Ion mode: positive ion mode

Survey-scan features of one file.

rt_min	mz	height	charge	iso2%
0.73	441.851	1.1e2	-	-
0.73	270.940	9.2e1	-	-
0.74	112.972	1.5e2	-	-
0.74	255.935	9.6e1	-	-
0.76	322.850	5.0e2	-	-
0.78	526.724	1.9e2	-	-
0.78	442.771	1.4e2	-	-
0.79	632.606	3.7e2	-	-
0.79	634.603	2.6e2	-	-
0.79	718.557	2.4e2	-	-
0.79	884.467	1.5e2	-	-
0.79	290.834	2.7e3	1	34
0.79	206.876	1.6e3	-	-
0.79	122.926	9.8e2	-	-
0.79	542.694	7.5e2	1	-
0.79	458.741	6.7e2	-	-
0.79	208.881	5.7e2	-	-
0.79	460.742	2.7e2	-	-
0.79	124.926	1.9e2	-	-
0.79	374.790	1.2e2	-	-
0.81	114.898	2.7e2	-	-
0.82	204.866	3.4e2	-	-
0.82	247.904	1.2e2	-	-
0.83	175.117	4.7e2	-	-
0.83	222.023	1.3e2	-	-
0.84	185.030	9.2e2	-	-
0.84	171.015	1.4e2	-	-
0.84	184.072	1.1e2	-	-
0.84	105.115	1.1e2	-	-
0.85	174.893	1.5e2	-	-
0.85	305.120	1.3e2	-	-
0.85	148.058	6.2e2	-	-
0.85	130.046	6.1e2	-	-
0.85	102.059	1.8e2	-	-
0.86	147.076	4.4e2	-	-
0.86	104.075	2.2e2	-	-
0.86	215.015	1.4e2	-	-
0.89	455.087	1.1e3	1	-
0.89	219.023	2.1e2	-	-
0.89	564.185	1.0e2	-	-
0.92	490.147	4.5e2	1	-
0.92	489.161	3.4e2	-	-
0.92	343.106	2.5e2	-	-
0.92	134.047	9.3e1	-	-
0.93	543.093	1.3e3	1	15
0.93	348.051	8.8e2	-	-
0.93	276.106	6.3e2	-	-
0.93	325.097	6.0e2	1	-
0.93	335.047	4.8e2	-	-
0.93	705.129	4.3e2	1	-
0.93	127.041	3.0e2	-	-
0.93	116.073	2.9e2	-	-
0.93	277.098	2.7e2	-	-
0.93	145.052	1.9e2	-	-
0.93	161.092	1.8e2	-	-
0.93	123.059	1.7e2	-	-
0.93	1047.204	1.4e2	-	-
0.93	649.144	1.3e2	-	-
0.93	685.192	1.1e2	-	-
0.93	163.060	1.1e2	-	-
0.93	523.152	9.5e1	-	-
0.93	484.091	9.2e1	-	-
0.94	503.176	3.0e2	1	-
0.94	1407.309	1.4e2	-	-
0.94	136.064	9.8e1	-	-
0.95	365.086	4.1e2	1	-
0.95	1065.222	2.2e2	1	25
0.95	130.052	1.7e2	-	-
0.95	1750.390	9.2e1	-	-
0.95	696.164	9.1e1	2	-
0.96	381.042	3.5e3	-	-
0.96	382.057	1.3e3	-	-
0.96	383.057	1.1e3	1	7
0.96	723.139	5.6e2	1	17
0.96	476.131	1.9e2	-	-
0.96	460.175	4.8e2	-	-
0.96	263.008	4.1e2	-	-
0.97	118.089	3.3e2	-	-
0.97	797.069	1.4e2	-	-
0.98	242.984	2.6e2	-	-
0.98	277.021	1.4e2	-	-
0.98	623.014	1.3e2	-	-
0.99	516.973	1.7e2	1	-
1.00	242.982	3.0e2	-	-
1.02	476.135	1.2e2	-	-
1.03	384.066	1.0e2	-	-
1.21	148.063	9.8e1	-	-
1.24	276.113	1.4e2	-	-
1.30	514.091	1.1e2	-	-
1.31	152.058	1.1e2	-	-
1.32	118.089	2.7e2	1	-
1.33	348.048	1.1e3	-	-
1.33	484.084	3.9e2	-	-
1.33	349.056	2.0e2	-	-
1.33	217.127	9.7e1	-	-
1.34	161.091	1.5e2	-	-
1.43	133.034	1.3e2	-	-
1.44	150.059	2.4e2	1	-
1.49	242.983	2.2e2	1	-
1.50	169.012	1.8e2	-	-
1.51	393.961	2.6e2	1	-
1.51	437.950	2.5e2	-	-
1.51	438.957	2.2e2	1	36
1.52	129.020	2.3e2	-	-
1.52	139.004	2.1e2	-	-
1.54	337.074	2.9e2	2	-
1.54	673.132	1.0e2	1	-
1.63	130.053	1.3e2	-	-
1.79	123.046	3.2e2	-	-
1.81	322.067	5.6e2	1	-
1.81	643.123	5.0e2	1	-
1.81	322.573	1.7e2	-	-
1.82	330.045	2.2e2	-	-
1.82	322.576	1.6e2	-	-
1.82	514.092	1.3e2	-	-
1.84	332.119	3.0e2	-	-
1.85	113.038	1.2e2	-	-
1.88	183.083	1.3e2	-	-
1.88	147.044	1.1e2	-	-
1.88	355.057	9.3e1	-	-
1.89	182.074	7.7e2	-	-
1.89	613.115	6.4e2	1	17
1.89	165.052	5.1e2	1	-
1.89	307.064	5.1e2	-	-
1.89	136.076	3.1e2	1	-
1.89	484.086	1.7e2	-	-
1.89	307.570	1.6e2	-	-
1.89	407.977	1.6e2	-	-
1.89	308.072	1.3e2	-	-
1.89	346.040	2.7e2	1	-
1.89	101.027	2.2e2	1	-
1.89	289.962	1.1e2	-	-
1.89	269.152	1.0e2	-	-
1.92	170.044	9.9e1	1	-
1.95	348.053	4.7e2	1	-
1.95	132.101	4.3e2	-	-
1.97	136.063	5.0e2	1	-
1.98	269.099	7.2e2	-	-
2.05	132.098	6.2e2	-	-
2.05	152.057	2.8e2	-	-
2.05	284.088	1.9e2	-	-
2.05	133.109	9.5e1	-	-
2.11	346.097	1.8e2	-	-
2.16	229.149	1.3e2	-	-
2.19	261.137	1.8e2	-	-
2.22	150.057	9.7e1	-	-
2.39	217.151	9.2e1	-	-
2.46	247.122	1.7e2	-	-
2.51	279.093	1.0e2	-	-
2.55	167.089	2.4e2	-	-
2.55	121.087	1.6e2	-	-
2.55	131.053	9.2e1	-	-
2.59	137.063	9.8e1	-	-
2.60	311.110	1.0e2	-	-
2.64	384.095	5.4e2	1	5
2.64	252.064	9.8e1	-	-
2.71	220.111	4.7e2	-	-
2.73	219.129	3.0e2	-	-
2.85	203.135	1.9e2	-	-
2.85	219.045	9.9e1	1	-
2.86	233.144	1.3e2	-	-
2.92	474.143	7.6e2	1	-
2.93	319.123	1.1e2	-	-
3.03	158.963	9.9e1	-	-
3.04	298.084	3.2e2	1	-
3.05	501.092	2.7e2	-	-
3.09	235.138	2.5e2	-	-
3.09	231.162	1.1e2	-	-
3.15	449.171	2.2e2	-	-
3.19	189.071	1.9e2	-	-
3.20	205.091	5.0e2	-	-
3.21	593.159	9.9e1	-	-
3.24	307.158	1.7e2	-	-
3.26	561.203	4.5e2	1	7
3.36	231.164	3.1e2	-	-
3.40	551.887	1.1e2	3	-
3.46	787.166	1.2e2	1	-
3.51	611.120	1.9e2	1	-
3.57	438.168	1.9e2	-	-
3.60	582.113	3.0e3	1	7
3.60	1161.194	4.1e2	1	27
3.60	563.097	1.9e2	-	-
3.60	580.102	1.8e2	-	-
3.60	613.097	1.3e2	-	-
3.60	608.058	9.2e1	-	-
3.60	579.088	9.2e1	-	-
3.65	177.054	1.3e2	-	-
3.67	467.093	1.1e2	-	-
3.68	293.106	1.0e2	-	-
3.70	773.150	1.3e2	-	-
3.71	743.143	1.1e2	1	-
3.77	595.124	2.6e2	1	-
3.78	265.147	9.6e1	-	-
3.80	582.113	4.7e3	1	9
3.80	1161.193	4.6e2	1	25
3.80	1742.278	3.8e2	1	-
3.80	563.101	3.0e2	1	-
3.80	580.101	2.8e2	-	-
3.80	1214.095	1.3e2	1	53
3.80	1215.096	1.3e2	1	-
